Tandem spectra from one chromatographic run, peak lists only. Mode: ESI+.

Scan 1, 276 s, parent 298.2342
159.0714[100],
172.0787[88],
296.2040[23],
173.0847[18],
160.0772[8],
184.0789[8],
198.0938[8],
158.0637[5],
185.0848[5],
212.1094[5],
210.0960[4],
186.0938[4],
200.1140[3]

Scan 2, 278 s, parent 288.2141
159.0693[100],
175.0659[100],
286.1845[45],
172.0768[26],
162.0569[24],
188.0728[23],
176.0700[16],
186.0794[13],
146.0628[12],
147.0691[11],
158.0617[10],
189.0787[8],
174.0578[7],
160.0763[6],
173.0838[5],
163.0612[4],
202.0899[4],
270.1858[4],
200.0980[4],
130.0678[4],
187.0642[3],
271.1893[3]

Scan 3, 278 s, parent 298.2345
159.0701[100],
172.0786[78],
173.0844[23],
296.2013[19],
184.0783[13],
186.0948[11],
160.0739[9],
210.0947[9],
145.0516[9],
198.0917[6],
185.0868[6],
199.1037[4],
212.1092[4],
158.0641[3]

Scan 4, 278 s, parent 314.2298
159.0702[100],
172.0774[67],
175.0649[46],
216.0991[44],
184.0737[34],
158.0632[24],
176.0734[22],
160.0739[21],
225.0389[19],
296.2010[17],
174.0580[17],
188.0816[16],
177.0488[14],
146.0655[14],
197.0873[13],
198.0943[13],
200.1053[13],
173.0807[12],
186.0858[12],
196.0775[11],
199.0967[10],
202.0909[10],
162.0605[9],
214.1123[9],
144.0416[9],
312.2260[8],
212.1075[8],
133.0456[8],
183.0753[8],
226.0512[7],
254.1571[7],
161.0488[7],
282.1724[7],
155.0770[7],
168.0696[7],
191.0496[7]

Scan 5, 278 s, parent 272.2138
159.0694[100],
270.1898[96],
184.0777[80],
172.0791[67],
186.0597[49],
185.0832[45],
175.0646[44],
188.0690[30],
160.0735[23],
168.0853[15],
132.0477[13],
187.0585[13],
173.0762[11],
189.0766[10],
146.0531[9],
142.0672[8],
199.0967[8],
145.0531[8],
239.0846[8],
176.0618[7],
200.0768[7],
212.1465[6],
245.1741[6],
202.1119[5],
155.0849[5],
174.0661[5],
170.0668[5],
153.0596[5],
158.0677[5],
198.0997[5],
201.0802[4],
130.0630[4]

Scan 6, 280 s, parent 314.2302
159.0699[100],
172.0773[51],
158.0619[33],
188.0708[33],
162.0604[31],
184.0751[31],
175.0609[24],
176.0719[22],
296.2101[19],
210.0968[18],
160.0747[18],
216.1057[15],
272.2038[15],
198.0950[14],
146.0629[14],
173.0770[13],
174.0593[13],
187.0956[12],
196.0807[12],
312.2228[12],
186.0893[11],
200.1086[11],
230.1190[11],
238.1298[11],
214.1288[10],
201.1115[9],
116.0483[8],
211.1029[8],
203.1010[7],
199.0610[7],
118.0688[7],
286.2559[7],
130.0651[7],
205.0951[7],
270.1933[7],
92.0527[6]

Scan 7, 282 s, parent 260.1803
175.0631[100],
176.0719[32],
186.0586[31],
188.0697[29],
201.0897[21],
174.0635[14],
258.1463[14],
202.0942[12],
93.0584[11],
133.0974[9],
193.0817[7],
118.0689[7],
190.2404[7],
189.1518[7],
159.0231[6],
206.0915[6]

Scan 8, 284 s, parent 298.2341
159.0704[100],
172.0784[93],
296.2039[30],
173.0847[20],
184.0785[13],
160.0748[12],
198.0939[11],
210.0939[10],
186.0942[8],
185.0853[8],
158.0584[6],
145.0552[5],
183.0689[5],
199.1018[4],
211.0993[4]

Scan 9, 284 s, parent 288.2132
175.0654[100],
286.1851[84],
186.0565[60],
188.0739[30],
147.0695[18],
176.0699[11],
146.0611[11],
189.0792[11],
202.0914[6],
201.0830[6],
200.0765[6],
187.0617[6],
159.0697[3],
174.0554[3]

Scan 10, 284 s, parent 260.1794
175.0643[100],
146.0667[34],
258.1571[31],
186.0614[26],
177.0701[21],
188.0715[14],
189.0818[14],
107.0765[14],
118.0690[12],
187.0713[11],
258.3000[10],
176.0743[9],
176.1468[9],
158.0681[8],
147.0716[8]

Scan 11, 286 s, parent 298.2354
159.0709[100],
172.0786[81],
173.0846[19],
160.0756[13],
184.0779[9],
296.2038[7],
186.0933[7],
198.0921[6],
158.0622[4],
185.0866[4],
145.0548[3],
199.1016[3]

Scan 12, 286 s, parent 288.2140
175.0657[100],
286.1857[48],
186.0582[27],
188.0726[26],
147.0705[15],
176.0685[10],
146.0632[8],
202.0868[6],
174.0544[5],
189.0759[5],
172.0783[4],
187.0596[4],
159.0692[3],
200.0758[3]

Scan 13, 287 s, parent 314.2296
159.0708[100],
175.0652[80],
172.0794[72],
184.0808[71],
312.2224[62],
173.0813[61],
158.0616[46],
188.0723[45],
296.1998[42],
162.0562[39],
160.0783[29],
212.1110[28],
185.0861[28],
174.0513[27],
210.0978[24],
198.0916[23],
183.0658[23],
146.0632[22],
197.0851[21],
186.0898[20],
202.0850[20],
226.1260[20],
189.0822[20],
238.1236[16],
216.1004[14],
263.1264[14],
176.0680[13],
144.0474[12],
209.0943[12],
253.1119[11],
129.0693[11],
199.1027[11],
98.9783[10],
170.1003[10],
171.0774[10],
193.0815[10]

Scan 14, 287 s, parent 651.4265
153.1304[100],
171.1401[89],
135.1185[22],
189.1439[13],
154.1349[10],
275.1209[7],
359.2728[6],
153.0585[6],
172.1448[6],
341.2648[5],
179.0686[5],
257.1094[5],
111.0478[5],
239.0908[5],
156.1346[5],
171.0604[5],
201.0779[4],
286.1913[4],
109.0641[4],
111.1174[4],
157.0439[4],
71.0536[4],
93.0706[4],
99.0481[4],
371.1623[4],
129.0581[4],
327.2009[4],
183.0653[4],
541.2836[4],
139.0899[3],
345.1970[3],
293.1169[3],
95.0859[3],
264.9284[3]

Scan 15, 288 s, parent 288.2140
175.0665[100],
286.1866[29],
186.0585[29],
188.0731[26],
146.0639[12],
176.0703[10],
147.0704[10],
189.0792[7],
202.0887[4],
200.0721[4],
187.0603[4],
174.0569[4],
148.0777[3]

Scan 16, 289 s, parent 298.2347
172.0788[100],
159.0698[94],
296.2037[58],
184.0771[33],
210.0966[27],
173.0838[19],
160.0766[15],
198.0952[13],
186.0930[11],
185.0856[10],
211.0963[10],
183.0732[8],
224.1077[8],
196.0802[7],
212.1075[6],
175.0661[6],
158.0646[6],
199.0991[6],
200.1005[5],
145.0636[4],
225.1172[4],
174.0846[3],
197.0800[3]

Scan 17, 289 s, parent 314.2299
159.0713[100],
172.0787[60],
188.0749[45],
175.0656[41],
160.0778[29],
162.0557[26],
173.0811[24],
312.2260[23],
198.0907[22],
176.0717[20],
296.2047[20],
240.1415[17],
183.0678[17],
163.0609[15],
212.1071[14],
184.0775[14],
158.0631[14],
202.0886[13],
230.1161[12],
146.0583[11],
200.1048[11],
211.1008[11],
186.0897[10],
185.0842[9],
216.1087[9],
189.0796[9],
104.0512[8],
171.0683[7],
147.0661[7],
174.0578[7],
210.0929[6],
130.0682[5],
217.0911[5],
257.1437[5],
117.0600[4],
273.1984[4]

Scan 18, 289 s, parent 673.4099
381.2591[100],
503.2408[50],
315.1060[41],
211.1297[24],
527.3214[20],
528.3375[18],
333.1202[17],
316.1073[12],
172.0680[12],
313.1286[11],
173.1482[10],
382.2668[10],
504.2418[9],
212.1378[9],
229.0708[9],
227.1167[9],
314.2236[9],
185.0197[8],
187.0714[8],
293.1451[8],
358.2623[8],
387.2619[7],
587.3185[7],
254.0663[6],
284.2003[6],
475.2338[6],
317.1113[6],
334.1321[6],
335.1465[6],
357.1894[6],
410.1813[6]

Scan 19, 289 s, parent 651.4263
153.1292[100],
171.1401[69],
153.0599[12],
135.1218[11],
189.1540[11],
172.1461[9],
136.1219[6],
171.0709[5],
154.1312[5],
257.1049[5],
275.1226[4],
111.1115[4],
69.0679[4],
81.0704[4],
195.0618[4],
115.0756[3],
157.0441[3],
83.0855[3],
95.0923[3],
85.0314[3],
185.0890[3],
239.0919[3]

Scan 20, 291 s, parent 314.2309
159.0722[100],
172.0781[93],
175.0642[90],
312.2352[38],
188.0732[37],
176.0740[36],
162.0594[28],
184.0785[27],
198.0952[24],
183.0675[23],
158.0645[22],
212.1114[22],
186.0892[18],
160.0738[18],
146.0632[17],
296.2010[15],
173.0846[14],
174.0582[12],
189.0739[11],
130.0655[11],
147.0687[10],
202.0908[10],
177.0756[10],
199.1016[8],
185.0920[7],
230.1199[7],
210.1054[7],
284.2108[6],
196.0820[6],
156.0521[5],
240.1506[5],
226.1294[5],
245.1188[5],
191.0940[4],
175.1555[4],
200.1095[4]

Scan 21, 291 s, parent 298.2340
172.0793[100],
159.0711[92],
296.2047[88],
184.0777[61],
210.0957[39],
173.0845[24],
196.0791[23],
185.0870[22],
211.0995[22],
183.0732[12],
160.0753[11],
197.0864[11],
198.0968[11],
224.1079[10],
146.0605[10],
175.0671[10],
158.0600[9],
202.0941[9],
145.0553[6],
176.0706[6],
174.0619[5],
222.1301[5],
226.1256[5],
186.0908[4],
170.0723[4],
212.1103[4],
154.0630[4],
195.0706[4],
223.1287[4],
273.7569[4],
81.0760[3],
200.0953[3],
156.0869[3],
161.0792[3],
254.1624[3]

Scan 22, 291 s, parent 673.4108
381.2596[100],
503.2468[37],
315.1110[37],
527.3174[24],
382.2641[17],
418.9538[9],
375.1164[8],
315.2071[8],
245.0348[7],
528.3221[7],
130.0560[7],
147.0702[7],
529.8671[7],
385.3699[7],
391.1723[7],
357.1837[6],
428.3601[6],
543.2877[6],
333.1545[6],
569.3388[6],
334.1086[6],
340.1708[6],
363.7358[6],
321.1989[5],
344.2031[5],
570.3430[5],
211.1350[5],
212.1376[5],
671.3776[5],
231.1203[5],
537.2283[5],
364.4412[4],
395.2294[4],
504.2571[4],
316.1131[3]

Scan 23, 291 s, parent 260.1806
175.0633[100],
146.0684[20],
189.0816[14],
229.0899[13],
190.0994[11],
119.0822[11],
184.0844[11],
132.0918[10],
202.0851[10],
225.1039[10],
188.0838[9],
147.0764[8],
176.0706[8],
186.0526[8]

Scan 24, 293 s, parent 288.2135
175.0667[100],
186.0589[99],
286.1840[92],
188.0724[29],
176.0708[14],
187.0601[12],
146.0648[11],
174.0592[7],
189.0809[7],
200.0744[7],
147.0686[6],
202.0913[5],
201.0818[5],
190.0869[3]

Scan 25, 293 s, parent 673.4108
381.2629[100],
315.1045[85],
527.3260[42],
333.1129[31],
211.1279[16],
319.1458[13],
591.0771[12],
171.1409[11],
359.2637[11],
263.1676[10],
503.2578[10],
528.3276[10],
207.9254[10],
316.1354[10],
465.3639[10],
263.0435[10],
295.1231[10],
301.1651[10],
391.1594[10],
509.4245[9],
269.2094[9],
382.2688[9],
399.1796[9],
404.7640[9],
288.1894[8],
395.1783[8],
169.0544[8],
221.0862[8],
245.1044[8],
504.2402[8],
324.1067[7],
519.2103[7],
83.0505[7],
405.2515[7],
613.3652[7],
203.0283[6]

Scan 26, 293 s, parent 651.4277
153.1301[100],
171.1409[81],
135.1189[20],
239.0939[13],
189.1486[10],
275.1135[6],
341.2696[6],
201.0804[5],
213.0801[4],
257.1097[4],
154.1387[4],
299.2766[4],
121.1006[3],
143.0795[3],
342.2662[3],
129.0577[3],
179.0638[3],
69.0691[3],
86.0333[3],
111.1197[3],
153.0553[3]

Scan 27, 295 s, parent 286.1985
186.0585[100],
175.0661[40],
188.0738[18],
146.0634[11],
187.0622[11],
174.0583[10],
200.0740[9],
147.0706[7],
176.0691[6],
202.0893[6],
201.0789[6],
189.0835[5],
214.0904[4]

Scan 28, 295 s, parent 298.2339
159.0721[100],
184.0789[79],
172.0802[72],
185.0863[58],
173.0833[22],
186.0914[21],
296.2017[20],
199.0983[19],
168.0862[17],
160.0798[15],
210.0932[12],
198.0929[8],
228.1457[7],
212.1070[7],
146.0608[6],
145.0558[6],
196.0715[5],
99.0482[5],
187.0954[5],
202.0910[5],
166.0681[5],
242.1501[4],
244.1279[4],
189.1344[4],
174.0816[4],
170.0590[4],
155.0774[4],
211.1016[3],
275.2144[3],
171.1412[3],
183.0777[3]

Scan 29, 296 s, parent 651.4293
171.1398[100],
153.1305[83],
135.1184[15],
189.1513[14],
154.1342[13],
239.0915[13],
172.1408[11],
85.0314[8],
293.1308[5],
129.0570[5],
153.0588[5],
275.1223[5],
221.0896[5],
111.0466[5],
147.0639[4],
96.0581[4],
71.0492[3]

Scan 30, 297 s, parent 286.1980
186.0586[100],
175.0655[47],
188.0733[28],
187.0649[12],
146.0647[10],
174.0553[10],
200.0747[8],
176.0693[8],
147.0696[7],
189.0800[7],
202.0917[7],
214.0858[4]

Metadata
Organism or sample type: Pseudomonas aeruginosa
MS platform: microTOF LC
Study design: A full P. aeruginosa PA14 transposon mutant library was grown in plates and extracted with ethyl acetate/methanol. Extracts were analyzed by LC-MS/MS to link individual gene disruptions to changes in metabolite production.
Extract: ethyl acetate/methanol
Strain: PA14
Genotype: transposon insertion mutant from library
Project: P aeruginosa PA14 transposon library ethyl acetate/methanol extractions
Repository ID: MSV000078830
